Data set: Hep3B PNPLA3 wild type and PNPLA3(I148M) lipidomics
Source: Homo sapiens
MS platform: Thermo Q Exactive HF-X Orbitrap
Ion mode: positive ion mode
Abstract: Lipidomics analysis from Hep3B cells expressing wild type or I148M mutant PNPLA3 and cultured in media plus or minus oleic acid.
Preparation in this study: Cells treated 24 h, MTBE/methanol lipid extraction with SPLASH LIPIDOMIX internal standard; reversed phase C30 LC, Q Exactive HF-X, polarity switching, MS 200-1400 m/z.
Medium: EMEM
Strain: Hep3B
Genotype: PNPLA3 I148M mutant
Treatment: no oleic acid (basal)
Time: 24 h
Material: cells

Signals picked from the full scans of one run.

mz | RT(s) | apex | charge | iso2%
994.8759 | 1236 | 2.3e6 | 1 | -
729.6569 | 1236 | 2.0e6 | - | -
684.6118 | 1236 | 1.9e6 | - | -
962.5024 | 1236 | 1.8e6 | - | -
945.2853 | 1236 | 1.8e6 | - | -
1810.5857 | 1236 | 1.5e6 | - | -
238.2035 | 1236 | 1.3e6 | - | -
238.2104 | 1236 | 1.0e6 | - | -
702.5367 | 1236 | 9.3e5 | - | -
1861.6158 | 1237 | 4.2e6 | 1 | 93
947.7447 | 1238 | 6.8e6 | 1 | 27
653.5503 | 1238 | 5.8e6 | 1 | -
982.8445 | 1238 | 4.9e6 | - | -
935.1161 | 1238 | 2.6e6 | - | -
1835.6001 | 1238 | 2.3e6 | 1 | -
963.9066 | 1238 | 1.8e6 | - | -
419.3150 | 1238 | 1.5e6 | - | -
664.4567 | 1238 | 1.4e6 | - | -
384.3256 | 1238 | 1.1e6 | - | -
680.4799 | 1238 | 9.8e5 | - | -
910.7940 | 1239 | 5.3e6 | - | -
966.8478 | 1239 | 3.1e6 | - | -
666.6585 | 1239 | 1.8e6 | - | -
719.6484 | 1239 | 1.7e6 | - | -
717.6145 | 1239 | 1.4e6 | - | -
231.7062 | 1239 | 1.0e6 | - | -
1600.4040 | 1240 | 7.1e6 | - | -
1811.6005 | 1240 | 6.3e6 | 1 | 101
958.8414 | 1240 | 5.5e6 | 1 | -
1573.3846 | 1240 | 6.5e6 | 1 | 49
1774.5848 | 1240 | 1.8e6 | - | -
526.4312 | 1240 | 1.7e6 | - | -
683.6569 | 1240 | 1.6e6 | - | -
917.8294 | 1241 | 4.1e6 | - | -
898.7318 | 1241 | 3.2e6 | - | -
1759.5721 | 1242 | 7.4e6 | 1 | -
1741.5247 | 1242 | 6.4e6 | - | -
870.2488 | 1242 | 4.8e6 | - | -
219.1959 | 1242 | 4.2e6 | - | -
918.8440 | 1242 | 4.0e6 | - | -
219.2024 | 1242 | 3.8e6 | - | -
859.7710 | 1242 | 3.8e6 | - | -
219.4469 | 1242 | 2.7e6 | - | -
885.4574 | 1243 | 4.6e6 | - | -
219.4529 | 1243 | 2.4e6 | - | -
1715.5089 | 1244 | 6.1e6 | 1 | -
907.8163 | 1244 | 3.1e6 | - | -
844.5661 | 1245 | 5.9e6 | - | -
214.4425 | 1245 | 5.9e6 | - | -
212.6982 | 1245 | 3.8e6 | - | -
212.9432 | 1245 | 2.4e6 | - | -
833.7576 | 1245 | 2.1e6 | - | -
212.6920 | 1246 | 4.1e6 | - | -
1688.4929 | 1246 | 4.0e6 | 1 | 94
212.9487 | 1246 | 2.7e6 | - | -
214.4382 | 1247 | 5.9e6 | - | -
302.7936 | 1247 | 2.4e6 | - | -
206.1885 | 1248 | 3.0e6 | - | -
206.1943 | 1248 | 2.6e6 | - | -
206.4446 | 1248 | 1.9e6 | - | -
832.7548 | 1248 | 1.6e6 | - | -
1662.4660 | 1249 | 6.6e6 | 1 | -
817.8871 | 1249 | 3.4e6 | 1 | -
845.6987 | 1250 | 4.7e6 | - | -
703.6542 | 1250 | 1.5e6 | - | -
1671.5364 | 1251 | 6.6e6 | 1 | 76
575.5026 | 1251 | 6.3e6 | 1 | -
1697.5529 | 1251 | 5.0e6 | 1 | 74
888.8001 | 1251 | 3.4e6 | 1 | -
876.9007 | 1251 | 3.1e6 | - | -
907.7713 | 1252 | 5.6e6 | - | -
932.8269 | 1252 | 4.0e6 | - | -
1723.5690 | 1252 | 3.9e6 | 1 | 99
897.7300 | 1252 | 3.4e6 | 1 | -
1787.5986 | 1252 | 2.1e6 | 1 | -
700.6068 | 1252 | 1.5e6 | - | -
1051.9142 | 1252 | 1.5e6 | - | -
796.7378 | 1252 | 1.2e6 | - | -
1749.5839 | 1253 | 2.6e6 | 1 | 103
1645.5214 | 1253 | 2.4e6 | 1 | 50
729.6589 | 1253 | 2.0e6 | - | -
1030.8808 | 1253 | 1.4e6 | 1 | -
847.7048 | 1253 | 1.2e6 | - | -
496.4204 | 1253 | 1.2e6 | - | -
933.7880 | 1254 | 4.7e6 | 1 | -
664.4567 | 1254 | 1.6e6 | - | -
911.8021 | 1254 | 1.4e6 | - | -
217.1043 | 1254 | 1.2e6 | - | -
862.7848 | 1255 | 7.0e6 | 1 | -
1364.2056 | 1255 | 6.6e6 | 1 | -
843.7401 | 1255 | 6.0e6 | - | -
1004.8644 | 1255 | 5.0e6 | 1 | -
921.7868 | 1255 | 4.2e6 | 1 | -
959.8010 | 1255 | 3.2e6 | 1 | -
274.2737 | 1255 | 2.1e6 | - | -
963.9057 | 1255 | 1.6e6 | - | -
1497.3519 | 1255 | 1.5e6 | 1 | -
859.7143 | 1255 | 1.5e6 | - | -
680.4801 | 1255 | 1.3e6 | - | -
972.8567 | 1255 | 1.2e6 | - | -
537.5347 | 1255 | 1.1e6 | - | -
746.5634 | 1255 | 8.8e5 | - | -
908.7753 | 1256 | 4.0e6 | - | -
629.5497 | 1256 | 2.5e6 | - | -
1828.6333 | 1256 | 2.4e6 | 1 | -
1801.6157 | 1256 | 2.4e6 | 1 | 75
1789.6107 | 1256 | 2.1e6 | 1 | 65
923.7442 | 1256 | 1.9e6 | 1 | -
949.7606 | 1256 | 1.7e6 | - | -
655.5661 | 1256 | 1.0e6 | - | -
512.4154 | 1256 | 8.1e5 | - | -
946.8405 | 1256 | 6.3e6 | 1 | 22
911.7457 | 1256 | 4.3e6 | 1 | 29
1775.6003 | 1256 | 4.2e6 | 1 | 81
836.7697 | 1256 | 3.5e6 | 1 | -
891.7170 | 1256 | 2.9e6 | - | -
898.6329 | 1256 | 2.7e6 | - | -
883.0980 | 1256 | 2.4e6 | - | -
899.6515 | 1256 | 1.9e6 | - | -
884.0888 | 1256 | 1.5e6 | - | -
1752.5974 | 1256 | 1.2e6 | - | -
222.7003 | 1256 | 1.1e6 | - | -
933.8643 | 1257 | 1.7e6 | - | -
1769.5608 | 1257 | 1.3e6 | - | -
222.7061 | 1257 | 1.1e6 | - | -
1742.5401 | 1258 | 2.4e6 | 1 | 51
760.5826 | 1258 | 1.6e6 | - | -
420.3183 | 1258 | 6.4e5 | - | -
865.9021 | 1259 | 3.4e6 | - | -
1716.5245 | 1259 | 2.8e6 | 1 | 91
873.2927 | 1259 | 2.6e6 | - | -
717.6395 | 1259 | 2.2e6 | - | -
964.9092 | 1259 | 1.5e6 | - | -
216.4528 | 1259 | 9.8e5 | - | -
216.4473 | 1259 | 9.7e5 | - | -
1854.6502 | 1259 | 8.6e5 | - | -
563.5029 | 1260 | 5.9e6 | 1 | -
872.2785 | 1260 | 3.8e6 | - | -
857.4171 | 1260 | 3.8e6 | - | -
1563.4007 | 1260 | 2.9e6 | 1 | 85
858.4079 | 1260 | 2.1e6 | - | -
216.1961 | 1260 | 1.6e6 | - | -
540.4469 | 1260 | 1.1e6 | - | -
663.6393 | 1260 | 9.7e5 | - | -
732.5501 | 1260 | 9.4e5 | - | -
468.3894 | 1260 | 7.5e5 | - | -
581.5403 | 1260 | 7.2e5 | - | -
1690.5057 | 1261 | 2.6e6 | - | -
1692.5201 | 1261 | 1.8e6 | - | -
1537.3860 | 1261 | 1.7e6 | 1 | 79
1827.6298 | 1261 | 1.4e6 | - | -
846.9471 | 1261 | 1.3e6 | - | -
701.6548 | 1261 | 1.0e6 | - | -
1030.8798 | 1261 | 8.4e5 | - | -
209.6925 | 1261 | 8.4e5 | - | -
894.8107 | 1262 | 7.4e6 | 1 | 22
723.6012 | 1262 | 4.4e6 | - | -
537.4874 | 1262 | 3.6e6 | 1 | -
684.6113 | 1262 | 2.3e6 | - | -
845.9312 | 1262 | 2.2e6 | - | -
1645.5215 | 1262 | 1.7e6 | 1 | -
282.2788 | 1262 | 1.2e6 | - | -
832.7198 | 1262 | 1.1e6 | - | -
848.7710 | 1262 | 8.9e5 | - | -
725.6077 | 1262 | 6.1e5 | - | -
703.6258 | 1263 | 6.2e6 | - | -
859.7150 | 1263 | 5.5e6 | 1 | 24
630.6178 | 1263 | 2.3e6 | 1 | -
914.8902 | 1263 | 1.8e6 | 1 | -
730.6609 | 1263 | 1.0e6 | - | -
496.4204 | 1263 | 9.0e5 | - | -
985.8192 | 1264 | 5.2e6 | 1 | 24
1032.8944 | 1264 | 2.9e6 | 1 | 49
1036.8901 | 1264 | 1.8e6 | - | -
1027.9114 | 1264 | 1.1e6 | - | -
556.4418 | 1264 | 1.0e6 | - | -
947.8024 | 1264 | 9.1e5 | - | -
504.0410 | 1264 | 8.8e5 | - | -
726.6909 | 1264 | 8.3e5 | - | -
659.5140 | 1264 | 6.0e5 | - | -
724.6043 | 1265 | 2.3e6 | - | -
1001.7930 | 1265 | 2.1e6 | 1 | -
747.6621 | 1265 | 1.1e6 | - | -
352.2453 | 1265 | 9.7e5 | - | -
234.0971 | 1265 | 8.2e5 | - | -
271.1513 | 1265 | 6.9e5 | - | -
688.5201 | 1265 | 5.8e5 | - | -
716.6335 | 1265 | 4.8e6 | - | -
968.8646 | 1265 | 4.0e6 | 1 | -
1010.8748 | 1265 | 2.2e6 | - | -
975.7777 | 1265 | 2.1e6 | 1 | -
419.3151 | 1265 | 1.7e6 | - | -
995.8797 | 1265 | 1.3e6 | - | -
707.6054 | 1265 | 1.1e6 | - | -
512.3002 | 1265 | 8.1e5 | - | -
759.6722 | 1266 | 1.5e6 | - | -
986.8735 | 1267 | 7.0e6 | 1 | -
1843.6623 | 1267 | 6.1e6 | 1 | 69
951.7769 | 1267 | 5.5e6 | 1 | -
1842.6541 | 1267 | 2.8e6 | - | -
